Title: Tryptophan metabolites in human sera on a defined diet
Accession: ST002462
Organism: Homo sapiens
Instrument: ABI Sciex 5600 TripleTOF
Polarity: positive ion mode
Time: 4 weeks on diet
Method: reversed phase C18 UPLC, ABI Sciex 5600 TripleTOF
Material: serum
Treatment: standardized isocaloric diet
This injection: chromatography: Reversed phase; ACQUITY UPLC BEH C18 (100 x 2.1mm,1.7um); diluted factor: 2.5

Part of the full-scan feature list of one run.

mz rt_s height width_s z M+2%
191.951 232 8.3e1 16 - -
354.359 232 8.2e1 25 - -
91.513 232 6.7e1 30 - -
146.093 232 4.6e1 23 - -
197.016 232 4.5e1 14 - -
231.145 235 5.3e2 9 - -
227.963 235 8.2e1 21 - -
158.168 235 6.3e1 18 - -
258.916 235 5.9e1 18 - -
165.106 235 4.1e1 16 - -
236.967 237 2.2e2 41 - -
146.073 237 2.0e2 14 - -
153.069 237 1.1e2 16 - -
167.122 237 1.0e2 14 - -
123.126 237 9.1e1 14 - -
154.980 237 9.0e1 28 - -
221.134 237 8.6e1 25 - -
193.141 237 8.1e1 53 - -
177.072 237 7.7e1 32 - -
186.130 237 7.2e1 21 - -
232.929 237 6.2e1 18 - -
206.104 237 6.1e1 21 - -
83.946 237 4.3e1 32 - -
177.965 239 2.9e2 21 - -
126.973 239 2.3e2 14 - -
136.934 239 2.2e2 23 - -
167.086 239 2.2e2 14 - -
275.919 239 1.3e2 37 - -
271.290 239 9.1e1 16 - -
238.967 239 6.3e1 18 - -
184.116 239 6.3e1 28 - -
139.014 239 5.4e1 23 - -
103.964 239 4.6e1 32 - -
225.982 239 4.3e1 18 - -
60.084 239 3.6e1 18 - -
201.976 239 3.6e1 18 - -
124.976 242 4.8e2 32 - -
136.074 242 4.6e2 28 - -
145.943 242 4.6e2 23 - -
118.096 242 4.3e2 51 - -
61.043 242 4.2e2 80 - -
225.282 242 3.5e2 12 - -
143.972 242 3.4e2 23 - -
190.953 242 3.2e2 30 - -
279.124 242 2.8e2 11 - -
124.096 242 2.6e2 23 - -
313.178 242 2.3e2 25 - -
158.097 242 2.1e2 9 - -
122.107 242 2.0e2 23 - -
144.115 242 2.0e2 12 - -
373.141 242 1.8e2 18 - -
113.142 242 1.7e2 12 - -
142.979 242 1.7e2 12 - -
142.098 242 1.7e2 9 - -
322.905 242 1.7e2 9 - -
94.973 242 1.6e2 48 - -
341.131 242 1.6e2 32 - -
154.100 242 1.5e2 41 - -
163.953 242 1.4e2 9 - -
288.931 242 1.4e2 9 - -
245.919 242 1.3e2 23 - -
351.342 242 1.3e2 14 - -
108.089 242 1.3e2 11 - -
121.111 242 1.0e2 23 - -
270.307 242 9.3e1 16 - -
102.099 242 9.2e1 39 - -
107.094 242 9.2e1 28 - -
84.003 242 9.1e1 71 - -
142.952 242 8.4e1 28 - -
392.332 242 8.4e1 32 - -
160.112 242 7.1e1 18 - -
88.081 242 5.3e1 18 - -
85.107 242 5.2e1 23 - -
279.189 244 1.1e2 41 - -
355.110 244 1.1e2 25 - -
72.085 244 9.9e1 14 - -
327.116 244 8.8e1 14 - -
367.340 244 7.7e1 14 - -
170.133 244 7.7e1 18 - -
108.053 244 6.2e1 53 - -
286.045 246 3.8e2 7 - -
130.097 246 1.5e2 16 - -
155.085 249 4.6e2 11 - -
137.072 249 4.1e2 9 - -
109.074 249 2.0e2 9 - -
127.086 249 1.6e2 23 - -
197.100 249 1.2e2 37 - -
157.099 249 9.5e1 7 - -
151.125 249 8.2e1 41 - -
219.085 249 6.1e1 18 - -
180.121 249 6.0e1 11 - -
75.049 249 5.0e1 85 - -
122.976 251 1.8e2 9 - -
182.098 251 1.7e2 25 - -
97.963 251 1.6e2 18 - -
153.142 251 1.3e2 37 - -
179.087 251 1.3e2 28 - -
197.140 251 1.3e2 16 - -
200.092 251 1.2e2 23 - -
138.991 251 1.2e2 14 - -
148.108 251 8.1e1 21 - -
115.095 251 8.0e1 18 - -
101.972 251 8.0e1 44 - -
118.948 251 7.7e1 25 - -
171.161 251 7.6e1 21 - -
115.061 251 7.1e1 21 - -
122.069 251 5.5e1 14 - -
184.114 251 4.0e1 30 - -
105.078 253 2.9e2 23 - -
81.075 253 2.7e2 23 - -
79.060 253 1.8e2 14 - -
137.108 253 1.4e2 16 - -
119.097 253 1.2e2 28 - -
77.044 253 1.1e2 16 - -
69.998 253 1.0e2 28 - -
70.996 253 5.8e1 18 - -
85.000 253 5.2e1 18 - -
129.984 253 4.8e1 21 - -
131.130 253 4.4e1 41 - -
68.998 253 4.2e1 23 - -
105.963 253 2.9e1 14 - -
138.066 255 1.6e2 11 - -
99.957 255 8.5e1 28 - -
214.132 255 6.2e1 21 - -
153.104 258 5.5e2 14 - -
174.071 258 2.0e2 21 - -
288.137 258 1.1e2 14 - -
171.013 258 1.0e2 28 - -
218.951 258 6.2e1 37 - -
56.014 258 4.6e1 21 - -
117.967 260 5.7e2 9 - -
100.964 260 5.3e2 9 - -
128.962 260 4.7e2 9 - -
155.121 260 4.0e2 18 - -
111.090 260 4.0e2 14 - -
181.104 260 3.6e2 21 - -
205.107 260 3.6e2 21 - -
160.976 260 3.4e2 14 - -
159.976 260 3.4e2 12 - -
268.132 260 3.0e2 16 - -
128.982 260 2.9e2 9 - -
234.006 260 2.8e2 12 - -
355.149 260 2.7e2 14 - -
143.044 260 2.6e2 11 - -
258.126 260 2.3e2 21 - -
113.043 260 2.3e2 7 - -
199.125 260 2.0e2 25 - -
126.104 260 2.0e2 23 - -
115.948 260 1.9e2 7 - -
110.971 260 1.9e2 14 - -
164.084 260 1.9e2 12 - -
125.070 260 1.6e2 16 - -
161.030 260 1.6e2 23 - -
109.110 260 1.5e2 14 - -
104.017 260 1.5e2 9 - -
102.020 260 1.5e2 25 - -
97.074 260 1.4e2 14 - -
163.090 260 1.4e2 18 - -
158.170 260 1.4e2 12 - -
133.941 260 1.3e2 21 - -
132.077 260 1.2e2 37 - -
70.071 260 1.2e2 16 - -
121.076 260 1.2e2 11 - -
101.067 260 1.1e2 16 - -
220.207 260 1.1e2 16 - -
85.035 260 1.0e2 9 - -
159.129 260 9.1e1 16 - -
178.137 260 7.2e1 28 - -
160.147 265 3.3e2 11 - -
126.066 265 1.5e2 37 - -
107.057 265 1.3e2 16 - -
197.933 265 4.6e1 14 - -
204.143 265 4.0e1 23 - -
139.020 267 2.0e2 9 - -
235.121 267 1.2e2 16 - -
196.932 267 8.2e1 18 - -
232.140 267 6.2e1 21 - -
149.074 267 5.0e1 21 - -
193.137 267 4.7e1 14 - -
219.084 267 2.7e1 16 - -
137.108 269 1.8e2 14 - -
125.107 272 1.8e2 7 - -
131.941 272 4.2e1 9 - -
180.117 274 3.6e2 9 - -
158.132 274 2.4e2 11 - -
141.104 274 2.1e2 9 - -
95.092 274 1.9e2 14 - -
125.071 278 1.6e2 9 - -
234.109 278 1.5e2 23 - -
115.085 278 1.0e2 14 - -
229.163 278 8.9e1 14 - -
159.977 281 2.3e2 21 - -
241.277 281 2.0e2 16 - -
107.094 281 1.9e2 12 - -
165.106 281 1.7e2 12 - -
373.141 281 1.5e2 18 - -
131.978 281 1.4e2 21 - -
235.192 281 1.4e2 18 - -
371.357 281 1.2e2 18 - -
231.147 281 1.0e2 14 - -
150.142 281 7.4e1 67 - -
91.512 281 5.8e1 25 - -
163.955 281 5.6e1 14 - -
155.016 281 5.5e1 39 - -
161.111 281 5.2e1 14 - -
120.054 283 5.3e2 14 - -
391.329 283 2.3e2 21 - -
175.134 283 2.3e2 9 - -
313.178 283 2.1e2 18 - -
149.106 283 1.6e2 18 - -
369.392 283 1.4e2 18 - -
172.114 283 1.0e2 71 - -
358.240 283 1.0e2 21 - -
355.111 283 1.0e2 21 - -
97.072 283 8.8e1 16 - -
383.338 283 7.1e1 18 - -
147.127 283 6.6e1 14 - -
113.045 283 6.6e1 34 - -
143.096 283 5.9e1 34 - -
200.094 283 5.6e1 28 - -
156.117 283 5.2e1 21 - -
150.039 283 4.7e1 16 - -
142.100 283 4.5e1 18 - -
186.130 283 4.2e1 21 - -
190.107 285 3.1e2 14 - -
341.133 285 2.3e2 14 - -
220.203 285 1.5e2 14 - -
175.993 285 1.4e2 37 - -
143.046 285 1.4e2 18 - -
174.129 285 9.6e1 25 - -
209.137 285 9.0e1 9 - -
172.009 285 8.2e1 28 - -
138.993 285 6.1e1 32 - -
391.327 288 3.3e2 21 - -
234.008 288 3.0e2 14 - -
85.034 288 2.9e2 14 - -
207.084 288 2.2e2 25 - -
239.115 288 1.8e2 30 - -
413.315 288 8.5e1 23 - -
113.116 288 7.5e1 37 - -
239.262 288 7.2e1 60 - -
203.201 288 4.7e1 25 - -
158.017 290 2.9e2 11 - -
236.192 290 2.8e2 14 - -
94.972 290 2.1e2 16 - -
186.003 290 2.0e2 16 - -
156.080 290 1.5e2 16 - -
130.097 290 1.4e2 34 - -
225.984 290 1.3e2 21 - -
115.949 290 1.3e2 18 - -
94.072 290 1.2e2 37 - -
124.050 290 1.2e2 16 - -
172.995 290 9.8e1 14 - -
202.127 290 9.6e1 25 - -
253.204 290 9.5e1 16 - -
261.156 290 7.3e1 18 - -
97.961 290 6.7e1 25 - -
111.974 290 6.3e1 21 - -
135.128 290 5.2e1 34 - -
245.162 292 4.6e2 16 - -
104.078 292 7.4e1 21 - -
127.085 292 5.6e1 28 - -
267.152 295 1.6e2 9 - -
209.099 297 3.4e2 9 - -
72.942 297 2.0e2 126 - -
70.996 297 8.0e1 71 - -
177.071 297 5.9e1 28 - -
121.038 297 4.2e1 21 - -
139.088 301 2.6e2 14 - -
97.972 301 2.4e2 25 - -
125.975 301 5.9e1 14 - -
157.111 301 3.7e1 21 - -
146.072 304 3.4e2 14 - -
183.120 304 2.6e2 23 - -
165.106 304 2.3e2 11 - -
137.108 304 1.7e2 14 - -
171.094 304 1.5e2 9 - -
148.052 304 1.5e2 11 - -
195.141 304 1.3e2 32 - -
108.970 304 9.4e1 37 - -
100.120 304 3.4e1 14 - -
129.065 306 2.5e2 21 - -
161.111 306 5.6e1 60 - -
206.105 306 5.0e1 18 - -
258.124 308 1.0e2 9 - -
163.126 308 1.0e2 39 - -
174.098 308 1.0e2 23 - -
223.088 308 7.7e1 18 - -
143.119 308 7.1e1 23 - -
122.070 308 6.3e1 23 - -
212.149 308 6.3e1 18 - -
139.053 308 5.7e1 16 - -
221.176 308 4.8e1 32 - -
88.082 308 4.6e1 23 - -
157.100 308 4.5e1 37 - -
195.931 313 5.3e2 44 - -
190.952 313 3.3e2 23 - -
84.965 313 2.9e2 11 - -
279.124 313 2.4e2 11 - -
197.142 313 2.4e2 9 - -
116.080 313 2.3e2 11 - -
187.075 313 2.2e2 18 - -
111.975 313 1.9e2 14 - -
371.358 313 1.9e2 21 - -
225.983 313 1.8e2 18 - -
122.974 313 1.7e2 16 - -
155.096 313 1.7e2 16 - -
220.203 313 1.6e2 25 - -
225.281 313 1.4e2 14 - -
124.050 313 1.3e2 18 - -
191.953 313 1.3e2 14 - -
167.933 313 1.3e2 51 - -
191.122 313 1.3e2 25 - -
138.067 313 1.2e2 14 - -
235.118 313 1.2e2 51 - -
182.100 313 1.1e2 11 - -
413.316 313 1.1e2 18 - -
132.113 313 1.0e2 48 - -
279.186 313 1.0e2 9 - -
193.938 313 1.0e2 14 - -
98.067 313 9.0e1 28 - -
133.942 313 7.7e1 28 - -
123.126 313 5.4e1 23 - -
135.937 313 4.2e1 18 - -
101.067 315 3.0e2 28 - -
83.055 315 1.6e2 18 - -
241.131 315 1.3e2 32 - -
87.950 315 7.2e1 53 - -
83.945 320 5.1e1 23 - -
72.085 320 4.3e1 57 - -
136.073 322 5.8e2 9 - -
149.037 322 4.6e2 14 - -
208.964 322 3.4e2 37 - -
107.057 322 2.7e2 14 - -
108.053 322 2.1e2 11 - -
196.929 322 1.9e2 18 - -
126.065 322 1.9e2 25 - -
128.980 322 1.8e2 28 - -
121.075 322 1.5e2 14 - -
113.042 322 1.4e2 16 - -
107.959 322 1.4e2 25 - -
85.947 322 1.2e2 23 - -
151.936 322 1.1e2 21 - -
86.066 322 8.2e1 71 - -
81.075 324 5.8e2 9 - -
105.078 324 5.3e2 11 - -
243.147 324 3.5e2 28 - -
145.062 324 3.0e2 16 - -
55.937 324 2.4e2 154 - -
142.104 324 2.0e2 11 - -
127.050 324 1.7e2 28 - -
77.044 324 1.4e2 18 - -
167.087 324 1.0e2 14 - -
128.080 324 9.4e1 39 - -
64.002 324 6.2e1 48 - -
186.974 327 5.1e2 34 - -
267.148 327 2.9e2 14 - -
371.143 327 2.9e2 14 - -
235.192 327 2.1e2 18 - -
135.955 327 2.0e2 11 - -
171.096 327 1.8e2 16 - -
369.394 327 1.8e2 9 - -
111.090 327 1.7e2 11 - -
132.975 327 1.6e2 7 - -
93.076 327 1.6e2 14 - -
91.061 327 1.6e2 32 - -
110.969 327 1.5e2 25 - -
150.140 327 1.5e2 11 - -
172.994 327 1.4e2 21 - -
207.154 327 1.4e2 18 - -
97.961 327 1.3e2 9 - -
155.017 327 1.3e2 18 - -
270.308 327 1.2e2 14 - -
216.149 327 1.2e2 11 - -
147.125 327 1.2e2 21 - -
184.119 327 1.0e2 18 - -
140.000 327 1.0e2 64 - -
148.946 327 9.9e1 14 - -
207.123 327 9.4e1 16 - -
102.021 327 7.7e1 99 - -
163.089 327 7.6e1 28 - -
118.948 327 7.1e1 28 - -
84.952 327 7.0e1 18 - -
213.132 329 2.0e2 30 - -
82.020 329 5.5e1 67 - -
137.999 329 5.5e1 41 - -
118.133 331 3.4e2 16 - -
110.018 331 2.0e2 14 - -
137.074 331 1.8e2 28 - -
303.176 331 1.7e2 16 - -
139.087 331 1.3e2 11 - -
200.096 331 1.1e2 14 - -
162.012 331 1.1e2 14 - -
100.083 331 1.1e2 39 - -
275.920 331 9.5e1 16 - -
91.511 331 8.9e1 18 - -
132.014 331 8.2e1 16 - -
125.996 331 8.0e1 41 - -
83.056 331 5.9e1 14 - -
125.107 334 5.7e2 14 - -
